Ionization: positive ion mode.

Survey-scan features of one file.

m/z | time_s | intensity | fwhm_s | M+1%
146.163 | 42 | 2.4e2 | 5 | 14
410.918 | 43 | 1.5e2 | 4 | -
109.999 | 43 | 7.8e2 | 3 | -
223.984 | 43 | 5.6e2 | 4 | -
200.968 | 43 | 4.5e2 | 3 | -
182.960 | 43 | 3.7e2 | 4 | -
198.937 | 43 | 3.7e2 | 4 | 23
638.877 | 43 | 3.2e2 | 3 | -
112.005 | 43 | 3.1e2 | 5 | -
639.876 | 43 | 2.8e2 | 3 | -
426.890 | 43 | 2.5e2 | 3 | -
224.988 | 43 | 2.3e2 | 4 | -
128.018 | 43 | 2.2e2 | 5 | -
382.921 | 43 | 2.0e2 | 3 | -
384.919 | 43 | 1.8e2 | 4 | -
656.852 | 43 | 1.6e2 | 4 | 64
202.969 | 43 | 1.6e2 | 4 | -
183.962 | 43 | 1.5e2 | 4 | -
111.009 | 44 | 3.3e2 | 5 | -
225.984 | 44 | 2.4e2 | 4 | -
114.987 | 44 | 2.0e2 | 5 | -
125.985 | 44 | 1.9e2 | 4 | -
268.944 | 44 | 1.6e2 | 4 | -
640.875 | 44 | 3.6e2 | 4 | 65
263.931 | 44 | 1.6e2 | 3 | -
131.125 | 45 | 4.3e2 | 8 | -
114.099 | 45 | 4.1e2 | 3 | -
320.859 | 46 | 9.9e2 | 2 | -
542.721 | 47 | 7.7e2 | 3 | -
458.763 | 47 | 6.2e2 | 3 | -
290.841 | 47 | 2.7e3 | 3 | -
206.878 | 47 | 1.7e3 | 3 | -
292.843 | 47 | 9.3e2 | 3 | -
632.643 | 47 | 7.9e2 | 2 | -
716.601 | 47 | 6.8e2 | 2 | -
208.882 | 47 | 5.3e2 | 4 | -
718.604 | 47 | 5.2e2 | 2 | -
548.683 | 47 | 4.9e2 | 3 | -
634.642 | 47 | 4.6e2 | 3 | -
806.525 | 47 | 4.5e2 | 2 | -
722.568 | 47 | 4.3e2 | 2 | -
544.722 | 47 | 3.9e2 | 3 | -
460.761 | 47 | 2.8e2 | 3 | -
890.486 | 47 | 2.6e2 | 2 | -
974.451 | 47 | 2.6e2 | 3 | -
122.921 | 48 | 1.2e3 | 4 | -
124.922 | 48 | 2.3e2 | 4 | -
208.969 | 49 | 8.8e2 | 2 | -
112.894 | 49 | 6.7e2 | 2 | -
222.984 | 49 | 2.0e3 | 2 | -
224.984 | 49 | 3.7e2 | 2 | -
175.110 | 50 | 2.6e3 | 2 | -
213.070 | 50 | 7.0e2 | 3 | -
323.935 | 50 | 6.1e2 | 3 | -
296.061 | 50 | 2.9e2 | 2 | -
325.935 | 50 | 1.5e2 | 2 | -
222.026 | 50 | 1.5e2 | 2 | -
240.862 | 50 | 5.5e2 | 2 | -
644.665 | 50 | 5.3e2 | 2 | -
139.912 | 50 | 4.1e2 | 3 | -
543.710 | 50 | 3.9e2 | 2 | -
442.762 | 50 | 3.2e2 | 2 | -
414.748 | 50 | 2.6e2 | 2 | -
104.098 | 51 | 6.5e2 | 3 | -
174.893 | 51 | 1.9e2 | 5 | -
148.057 | 52 | 4.1e2 | 3 | -
214.056 | 52 | 2.6e2 | 3 | -
219.022 | 52 | 4.1e2 | 4 | 7
159.073 | 52 | 1.7e2 | 3 | -
455.108 | 53 | 3.5e2 | 3 | -
263.013 | 54 | 3.1e2 | 11 | -
147.072 | 55 | 7.9e2 | 7 | -
490.170 | 55 | 6.2e2 | 2 | -
382.076 | 55 | 5.3e2 | 4 | -
117.072 | 55 | 1.8e2 | 3 | -
310.088 | 55 | 1.3e3 | 2 | 15
116.061 | 55 | 1.0e3 | 2 | -
244.086 | 55 | 9.8e2 | 3 | 16
458.178 | 55 | 6.4e2 | 2 | 23
428.002 | 55 | 3.8e2 | 3 | 14
1002.190 | 55 | 3.0e2 | 3 | 43
489.184 | 55 | 2.8e2 | 3 | -
325.109 | 55 | 2.3e2 | 3 | -
1150.190 | 55 | 2.0e2 | 2 | -
817.058 | 55 | 1.9e2 | 3 | -
177.039 | 55 | 1.8e2 | 3 | -
671.091 | 55 | 1.7e2 | 2 | -
482.095 | 55 | 1.7e2 | 4 | -
390.048 | 55 | 1.7e2 | 2 | -
127.038 | 55 | 1.6e2 | 3 | -
348.043 | 56 | 1.3e3 | 4 | -
664.107 | 56 | 3.5e2 | 5 | -
1053.149 | 56 | 2.8e2 | 2 | 49
318.035 | 56 | 2.6e2 | 5 | -
349.052 | 56 | 2.5e2 | 5 | -
118.032 | 56 | 2.1e2 | 2 | -
350.045 | 56 | 2.1e2 | 3 | -
786.090 | 56 | 1.6e2 | 4 | -
141.017 | 56 | 1.5e2 | 3 | -
808.069 | 56 | 2.8e2 | 4 | -
613.152 | 56 | 1.8e2 | 4 | -
308.079 | 57 | 1.6e3 | 5 | -
465.956 | 57 | 5.8e2 | 7 | 14
735.081 | 57 | 3.7e2 | 4 | 35
309.090 | 57 | 3.2e2 | 5 | -
346.040 | 58 | 4.9e2 | 4 | 14
435.947 | 58 | 1.8e2 | 6 | -
118.085 | 58 | 1.8e2 | 4 | -
177.036 | 76 | 2.6e2 | 5 | -
141.015 | 76 | 2.3e2 | 4 | 9
406.984 | 76 | 1.6e2 | 3 | -
118.083 | 80 | 2.9e2 | 3 | 8
130.083 | 80 | 2.0e2 | 3 | -
348.054 | 81 | 1.9e2 | 3 | -
308.073 | 89 | 2.1e3 | 8 | -
309.090 | 89 | 6.1e2 | 9 | -
179.045 | 89 | 3.6e2 | 9 | -
1004.209 | 89 | 3.2e2 | 5 | 41
735.075 | 89 | 2.4e2 | 4 | 31
697.127 | 90 | 1.7e2 | 6 | 40
482.099 | 91 | 1.7e2 | 7 | 18
664.111 | 92 | 1.6e2 | 7 | 37
664.102 | 92 | 1.5e2 | 5 | -
118.030 | 99 | 2.7e2 | 8 | 9
310.089 | 101 | 4.8e2 | 9 | -
148.040 | 101 | 4.1e2 | 9 | -
130.034 | 102 | 3.0e2 | 10 | -
348.045 | 102 | 2.9e2 | 18 | 15
443.963 | 104 | 1.5e2 | 13 | 22
292.079 | 104 | 1.7e2 | 12 | -
332.126 | 111 | 8.3e2 | 3 | 18
613.150 | 113 | 6.8e2 | 3 | 27
307.070 | 114 | 7.5e2 | 3 | -
484.108 | 114 | 3.0e2 | 3 | 22
308.079 | 114 | 2.5e2 | 4 | -
307.576 | 114 | 2.3e2 | 5 | -
355.069 | 114 | 1.6e2 | 5 | -
182.078 | 114 | 2.2e2 | 5 | 19
165.051 | 114 | 1.6e2 | 5 | -
265.080 | 118 | 2.9e2 | 5 | -
132.098 | 119 | 3.7e2 | 4 | 9
121.060 | 121 | 4.2e2 | 6 | -
132.098 | 124 | 4.3e2 | 4 | 12
345.123 | 126 | 1.9e2 | 3 | -
427.970 | 129 | 2.0e2 | 6 | -
347.009 | 129 | 1.6e2 | 4 | -
348.014 | 129 | 1.6e2 | 7 | -
332.051 | 130 | 1.8e2 | 10 | -
691.098 | 131 | 1.5e2 | 10 | -
1095.115 | 133 | 1.5e2 | 6 | 105
1120.149 | 134 | 2.1e2 | 5 | 47
294.093 | 134 | 2.6e3 | 7 | 16
667.142 | 134 | 2.6e3 | 6 | 27
132.038 | 134 | 1.9e3 | 7 | -
374.049 | 134 | 8.2e2 | 7 | 18
747.099 | 134 | 6.7e2 | 6 | 33
1040.192 | 134 | 5.5e2 | 5 | 41
133.051 | 134 | 3.2e2 | 7 | -
960.233 | 134 | 3.0e2 | 5 | 35
132.326 | 134 | 2.9e2 | 4 | -
134.044 | 134 | 2.5e2 | 7 | 10
1413.243 | 134 | 2.1e2 | 4 | 61
132.378 | 134 | 1.8e2 | 4 | -
1094.111 | 135 | 3.0e2 | 8 | -
347.008 | 138 | 2.0e2 | 4 | -
538.117 | 139 | 8.1e2 | 3 | 27
146.057 | 142 | 1.6e2 | 3 | -
209.040 | 144 | 1.6e2 | 4 | -
226.064 | 144 | 6.4e2 | 3 | -
568.160 | 144 | 2.0e2 | 2 | -
415.010 | 144 | 2.0e2 | 3 | 26
414.003 | 144 | 1.6e2 | 3 | -
117.035 | 145 | 1.5e2 | 4 | -
552.165 | 145 | 5.0e2 | 2 | 22
192.061 | 145 | 3.2e2 | 3 | 14
211.077 | 145 | 2.4e2 | 3 | -
164.067 | 146 | 4.7e2 | 3 | 16
514.147 | 146 | 4.6e2 | 3 | 27
240.044 | 153 | 5.3e2 | 3 | -
167.090 | 154 | 1.8e2 | 4 | -
485.207 | 154 | 2.2e2 | 4 | -
120.075 | 155 | 6.0e2 | 5 | -
158.078 | 158 | 1.9e2 | 6 | 12
369.991 | 158 | 2.2e2 | 4 | -
384.107 | 159 | 2.6e2 | 2 | -
155.031 | 159 | 1.7e2 | 4 | -
371.001 | 159 | 1.5e2 | 5 | -
220.114 | 162 | 2.8e2 | 3 | -
125.021 | 164 | 2.5e2 | 4 | 11
238.089 | 169 | 3.3e2 | 3 | 15
400.139 | 169 | 3.1e2 | 3 | -
534.012 | 169 | 1.6e2 | 2 | -
188.107 | 170 | 2.5e2 | 4 | 14
192.137 | 174 | 4.1e2 | 3 | 12
146.060 | 176 | 6.1e2 | 4 | -
308.110 | 176 | 2.9e2 | 4 | 18
361.021 | 176 | 2.2e2 | 4 | -
180.048 | 185 | 2.6e2 | 3 | 11
324.085 | 185 | 1.8e2 | 4 | 16
475.973 | 185 | 1.8e2 | 4 | -
342.099 | 185 | 2.8e2 | 3 | -
158.959 | 187 | 1.5e2 | 54 | -
191.031 | 193 | 2.8e2 | 3 | -
205.093 | 194 | 4.1e2 | 3 | -
189.070 | 194 | 1.6e2 | 2 | -
414.149 | 201 | 2.1e3 | 3 | -
252.100 | 201 | 1.5e3 | 3 | -
862.214 | 201 | 1.2e3 | 3 | 40
415.159 | 201 | 5.3e2 | 3 | -
416.154 | 201 | 3.4e2 | 3 | -
253.108 | 201 | 3.2e2 | 3 | -
381.134 | 201 | 2.8e2 | 2 | -
494.111 | 201 | 2.5e2 | 3 | 25
907.261 | 201 | 2.3e2 | 2 | -
184.113 | 201 | 1.6e2 | 2 | -
942.172 | 201 | 1.5e2 | 2 | 50
207.049 | 201 | 1.5e3 | 3 | -
369.103 | 201 | 1.4e3 | 3 | 20
817.163 | 201 | 5.3e2 | 3 | 41
130.061 | 201 | 5.1e2 | 4 | 15
208.061 | 201 | 3.2e2 | 3 | -
254.102 | 201 | 2.6e2 | 4 | 14
209.055 | 201 | 1.7e2 | 4 | -
498.164 | 202 | 3.9e2 | 3 | 44
502.981 | 202 | 2.3e2 | 5 | 26
422.017 | 202 | 1.9e2 | 6 | -
207.058 | 205 | 6.4e2 | 4 | -
404.148 | 205 | 1.8e2 | 3 | -
225.071 | 206 | 2.7e2 | 3 | -
440.033 | 206 | 2.1e2 | 2 | -
369.111 | 209 | 1.7e2 | 6 | -
249.082 | 210 | 3.8e2 | 3 | 17
279.128 | 214 | 3.2e2 | 3 | -
369.111 | 221 | 2.7e2 | 3 | -
773.205 | 224 | 4.6e2 | 3 | 39
741.214 | 224 | 2.2e3 | 3 | 33
595.159 | 224 | 6.9e2 | 3 | 27
433.106 | 224 | 4.0e2 | 4 | -
409.023 | 224 | 1.7e2 | 3 | -
194.063 | 225 | 3.8e2 | 3 | 15
356.113 | 225 | 3.7e2 | 3 | 21
440.141 | 225 | 2.1e2 | 3 | -
364.117 | 225 | 2.8e2 | 3 | 22
182.061 | 225 | 2.0e2 | 3 | -
411.079 | 229 | 1.9e2 | 5 | -
398.179 | 229 | 1.5e2 | 3 | -
665.107 | 229 | 3.9e2 | 4 | 33
811.204 | 229 | 1.8e2 | 3 | -
225.066 | 230 | 2.0e3 | 3 | -
208.069 | 230 | 5.9e2 | 4 | -
790.267 | 230 | 5.7e2 | 3 | 41
404.149 | 230 | 5.6e2 | 3 | 22
664.101 | 230 | 5.5e2 | 3 | -
607.134 | 230 | 5.0e2 | 3 | 55
635.142 | 230 | 4.4e2 | 4 | 35
226.077 | 230 | 4.0e2 | 3 | -
549.174 | 230 | 3.9e2 | 3 | -
795.224 | 230 | 3.8e2 | 3 | 40
325.106 | 230 | 3.7e2 | 3 | -
800.194 | 230 | 3.5e2 | 3 | 77
827.160 | 230 | 3.5e2 | 3 | 38
425.078 | 230 | 2.7e2 | 4 | 20
207.477 | 230 | 2.7e2 | 3 | -
175.036 | 230 | 2.1e2 | 4 | -
369.111 | 230 | 2.1e2 | 5 | 22
224.065 | 230 | 1.9e2 | 5 | -
993.247 | 230 | 1.7e2 | 2 | 93
409.104 | 230 | 1.6e2 | 3 | -
531.165 | 230 | 1.6e2 | 3 | -
1059.238 | 230 | 1.5e2 | 2 | -
387.121 | 230 | 4.7e2 | 3 | -
826.153 | 230 | 2.8e2 | 3 | -
386.115 | 231 | 2.9e2 | 2 | -
440.032 | 231 | 2.8e2 | 5 | -
441.042 | 231 | 2.6e2 | 4 | -
919.112 | 232 | 3.2e2 | 2 | -
237.063 | 232 | 9.8e2 | 3 | -
877.180 | 232 | 3.0e2 | 3 | 47
399.112 | 233 | 1.3e3 | 3 | 23
160.071 | 233 | 6.0e2 | 3 | -
532.990 | 233 | 2.3e2 | 3 | 27
238.070 | 233 | 1.5e2 | 4 | -
193.121 | 235 | 4.4e2 | 3 | 16
404.146 | 238 | 1.0e3 | 3 | 23
225.071 | 238 | 8.3e2 | 3 | 16
441.039 | 238 | 3.0e2 | 3 | 23
440.033 | 238 | 2.8e2 | 3 | -
425.078 | 238 | 2.6e2 | 3 | 22
665.109 | 238 | 2.1e2 | 3 | -
224.064 | 238 | 1.9e2 | 2 | -
411.081 | 238 | 1.8e2 | 4 | -
611.154 | 238 | 1.7e2 | 2 | 33
418.161 | 238 | 1.7e2 | 4 | -
386.113 | 238 | 1.6e2 | 4 | 41
757.214 | 239 | 4.2e3 | 3 | 32
208.067 | 239 | 2.3e2 | 3 | -
409.109 | 239 | 1.6e2 | 4 | -
387.195 | 241 | 2.3e2 | 3 | -
843.320 | 241 | 1.5e2 | 3 | 43
207.133 | 241 | 5.2e2 | 4 | -
1343.342 | 250 | 7.0e2 | 4 | 67
354.114 | 250 | 1.7e2 | 3 | -
193.047 | 252 | 2.1e2 | 3 | -
433.105 | 255 | 3.4e2 | 4 | 26
595.154 | 256 | 2.0e3 | 4 | 33
340.153 | 257 | 2.0e2 | 3 | -
236.176 | 260 | 7.0e2 | 4 | -
235.618 | 260 | 2.7e2 | 2 | -
235.550 | 261 | 2.7e2 | 3 | -
158.959 | 262 | 1.8e2 | 59 | -
399.113 | 267 | 9.5e2 | 4 | 24
237.063 | 267 | 8.1e2 | 4 | 17
160.072 | 267 | 5.8e2 | 5 | 18
558.183 | 267 | 1.8e2 | 4 | -
799.327 | 268 | 5.5e2 | 4 | 43
130.063 | 268 | 2.6e2 | 4 | 10
877.181 | 268 | 1.7e2 | 3 | 37
207.133 | 273 | 2.4e2 | 4 | -
225.145 | 273 | 1.6e2 | 3 | 17
579.160 | 276 | 1.7e3 | 4 | 33
433.103 | 276 | 9.8e2 | 4 | 26
503.182 | 279 | 2.2e2 | 4 | 36
219.098 | 281 | 1.6e2 | 4 | 19
783.299 | 282 | 1.7e2 | 5 | 42
436.173 | 287 | 2.7e2 | 5 | -
441.129 | 287 | 2.5e2 | 5 | -
355.110 | 287 | 1.5e2 | 7 | -
188.108 | 288 | 1.7e2 | 4 | -
1415.234 | 293 | 9.0e2 | 4 | 65
1074.151 | 293 | 3.5e2 | 6 | -
703.139 | 293 | 2.8e2 | 5 | 37
512.199 | 293 | 2.0e2 | 5 | 34
207.045 | 293 | 2.0e3 | 4 | -
1075.156 | 293 | 1.2e3 | 5 | 47
323.069 | 293 | 9.8e2 | 4 | 19
340.071 | 293 | 9.0e2 | 9 | -
698.184 | 293 | 8.2e2 | 4 | 38
208.069 | 293 | 7.9e2 | 9 | 19
341.080 | 293 | 7.8e2 | 4 | 21
207.407 | 293 | 7.1e2 | 3 | -
681.155 | 293 | 6.1e2 | 4 | 39
175.035 | 293 | 4.1e2 | 9 | 17
517.127 | 293 | 3.3e2 | 5 | 34
1021.229 | 293 | 2.6e2 | 3 | 46
1385.279 | 293 | 2.6e2 | 4 | 63
1361.313 | 293 | 1.9e2 | 3 | 55
1414.228 | 293 | 1.6e2 | 4 | -
531.106 | 293 | 1.6e2 | 4 | -
207.478 | 294 | 6.1e2 | 4 | -
1045.194 | 294 | 5.4e2 | 5 | -
679.140 | 294 | 4.0e2 | 4 | 70
225.073 | 294 | 3.4e2 | 6 | 13
527.102 | 294 | 3.2e2 | 3 | -
987.197 | 294 | 2.8e2 | 5 | 58
207.284 | 294 | 2.7e2 | 3 | -
325.055 | 294 | 2.6e2 | 5 | -
1019.216 | 294 | 2.4e2 | 4 | -
633.100 | 294 | 2.4e2 | 6 | 35
545.119 | 294 | 1.9e2 | 4 | -
700.157 | 294 | 1.8e2 | 5 | -
665.126 | 294 | 1.5e2 | 5 | 29
503.113 | 294 | 1.5e2 | 4 | -
647.115 | 294 | 2.5e3 | 9 | 33
383.105 | 294 | 2.5e2 | 4 | 26
257.098 | 294 | 2.2e2 | 5 | -
179.066 | 294 | 1.9e2 | 6 | 17
719.107 | 294 | 1.7e2 | 4 | -
419.148 | 294 | 1.5e2 | 4 | 25
436.171 | 295 | 1.1e3 | 5 | -
239.085 | 295 | 8.1e2 | 4 | -
179.068 | 295 | 1.9e2 | 5 | 17
147.041 | 295 | 1.7e2 | 5 | 16
813.144 | 295 | 9.0e2 | 5 | 40
437.180 | 295 | 2.7e2 | 5 | 26
450.190 | 295 | 2.3e2 | 4 | 21
513.087 | 295 | 1.8e2 | 9 | 27
441.129 | 296 | 4.3e2 | 5 | -
207.048 | 298 | 1.7e3 | 4 | -
735.077 | 298 | 1.3e3 | 5 | 38
358.105 | 298 | 1.1e3 | 4 | 21
734.070 | 298 | 5.7e2 | 5 | -
395.000 | 298 | 3.1e2 | 6 | -
207.411 | 298 | 3.0e2 | 5 | -
379.036 | 298 | 2.6e2 | 5 | 19
325.050 | 299 | 3.0e2 | 5 | 24
719.092 | 299 | 2.1e2 | 5 | -
363.064 | 299 | 1.9e2 | 5 | -
705.116 | 299 | 5.1e2 | 6 | 33
436.020 | 299 | 2.0e2 | 6 | 32
339.065 | 299 | 1.8e2 | 10 | -
435.017 | 300 | 3.2e2 | 6 | -
365.040 | 300 | 1.6e2 | 8 | -
222.093 | 312 | 6.8e2 | 5 | 13
384.144 | 312 | 4.4e2 | 6 | 22
437.055 | 312 | 2.6e2 | 5 | -
124.110 | 313 | 1.6e2 | 5 | -
518.021 | 313 | 1.8e2 | 5 | 26
502.163 | 324 | 1.6e2 | 6 | 35
575.166 | 325 | 1.2e3 | 6 | 35
1202.380 | 326 | 1.8e2 | 6 | 67
